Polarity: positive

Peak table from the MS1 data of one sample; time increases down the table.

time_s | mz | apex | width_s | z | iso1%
553 | 487.115 | 7.9e0 | 3 | - | -
553 | 446.279 | 4.1e0 | 6 | - | -
553 | 110.021 | 3.0e1 | 62 | - | -
553 | 201.017 | 2.1e1 | 6 | - | -
553 | 113.015 | 7.1e0 | 5 | - | -
554 | 121.069 | 2.0e1 | 10 | - | -
554 | 106.077 | 5.1e0 | 5 | - | -
554 | 182.986 | 2.3e1 | 5 | - | -
555 | 100.512 | 2.1e1 | 12 | - | -
555 | 143.966 | 1.6e1 | 8 | - | -
555 | 100.013 | 9.1e0 | 5 | - | -
555 | 113.021 | 8.1e0 | 3 | - | -
556 | 114.971 | 8.1e0 | 3 | - | -
556 | 125.967 | 5.9e0 | 2 | - | -
556 | 270.891 | 4.1e0 | 4 | - | -
556 | 102.014 | 4.1e0 | 4 | - | -
557 | 139.988 | 2.2e1 | 3 | - | -
557 | 267.124 | 1.7e1 | 4 | - | -
557 | 144.989 | 5.1e0 | 6 | - | -
558 | 186.964 | 3.7e1 | 5 | - | -
558 | 201.011 | 2.3e1 | 13 | - | -
558 | 130.011 | 6.1e0 | 3 | - | -
559 | 101.015 | 5.1e0 | 3 | - | -
560 | 110.520 | 6.0e0 | 6 | - | -
561 | 111.522 | 1.5e1 | 4 | - | -
561 | 124.959 | 7.1e0 | 3 | - | -
561 | 112.524 | 5.1e0 | 3 | - | -
561 | 185.984 | 1.6e1 | 4 | - | -
561 | 159.965 | 1.2e1 | 5 | - | -
562 | 110.024 | 2.7e1 | 6 | - | -
562 | 156.972 | 7.1e0 | 3 | - | -
562 | 149.954 | 7.1e0 | 5 | - | -
563 | 149.031 | 4.1e0 | 9 | - | -
563 | 182.984 | 2.6e1 | 6 | - | -
564 | 114.974 | 6.1e0 | 5 | - | -
564 | 139.993 | 1.6e1 | 4 | - | -
564 | 241.889 | 1.3e1 | 4 | - | -
564 | 112.962 | 1.1e1 | 5 | - | -
564 | 243.886 | 5.1e0 | 3 | - | -
565 | 115.969 | 1.9e1 | 6 | - | -
565 | 144.990 | 5.6e0 | 4 | - | -
565 | 128.959 | 3.6e1 | 7 | - | -
566 | 113.017 | 1.0e1 | 15 | - | -
566 | 111.983 | 1.7e1 | 7 | - | -
567 | 153.987 | 5.1e0 | 3 | - | -
567 | 130.969 | 3.7e1 | 13 | - | -
567 | 101.073 | 1.2e1 | 4 | - | -
568 | 140.998 | 7.1e0 | 3 | - | -
569 | 184.993 | 1.4e1 | 5 | - | -
569 | 130.013 | 6.1e0 | 3 | - | -
570 | 142.966 | 9.1e0 | 3 | - | -
570 | 100.513 | 2.2e1 | 10 | - | -
570 | 111.987 | 1.6e1 | 6 | - | -
571 | 112.520 | 1.1e1 | 9 | - | -
571 | 112.959 | 8.1e0 | 4 | - | -
572 | 143.964 | 1.7e1 | 6 | - | -
572 | 149.041 | 4.1e0 | 3 | - | -
573 | 117.965 | 1.1e1 | 7 | - | -
574 | 102.096 | 1.8e1 | 15 | - | -
574 | 115.969 | 1.7e1 | 6 | - | -
574 | 102.130 | 5.1e0 | 4 | - | -
576 | 153.133 | 4.1e0 | 5 | - | -
576 | 126.960 | 5.1e0 | 7 | - | -
577 | 117.960 | 1.0e1 | 5 | - | -
578 | 111.524 | 1.8e1 | 14 | - | -
578 | 185.993 | 1.5e1 | 4 | - | -
578 | 100.014 | 7.1e0 | 7 | - | -
579 | 102.130 | 4.1e0 | 3 | - | -
580 | 154.995 | 3.3e1 | 3 | - | -
580 | 113.021 | 1.0e1 | 3 | - | -
580 | 114.972 | 9.1e0 | 4 | - | -
581 | 186.968 | 2.8e1 | 4 | - | -
581 | 140.995 | 1.0e1 | 4 | - | -
581 | 145.955 | 9.1e0 | 4 | - | -
582 | 128.955 | 4.1e1 | 54 | - | -
584 | 149.027 | 4.1e0 | 3 | - | -
585 | 115.972 | 1.7e1 | 5 | - | -
585 | 115.965 | 1.6e1 | 5 | - | -
585 | 100.013 | 1.0e1 | 4 | - | -
586 | 113.019 | 1.1e1 | 8 | - | -
586 | 111.980 | 1.1e1 | 4 | - | -
586 | 126.960 | 5.1e0 | 4 | - | -
587 | 111.525 | 2.5e1 | 7 | - | -
587 | 183.091 | 1.3e1 | 8 | - | -
587 | 100.511 | 2.9e1 | 31 | - | -
588 | 130.969 | 3.3e1 | 13 | - | -
589 | 102.092 | 1.9e1 | 5 | - | -
589 | 140.965 | 7.1e0 | 5 | - | -
589 | 201.012 | 2.1e1 | 7 | - | -
589 | 111.522 | 1.7e1 | 14 | - | -
589 | 114.973 | 9.1e0 | 5 | - | -
590 | 102.129 | 5.5e0 | 5 | - | -
591 | 153.989 | 6.1e0 | 4 | - | -
591 | 149.026 | 4.1e0 | 7 | - | -
591 | 185.988 | 1.3e1 | 8 | - | -
591 | 303.900 | 7.4e0 | 2 | - | -
591 | 101.505 | 5.1e0 | 6 | - | -
591 | 125.968 | 5.1e0 | 4 | - | -
592 | 186.968 | 3.1e1 | 4 | - | -
592 | 100.016 | 9.0e0 | 3 | - | -
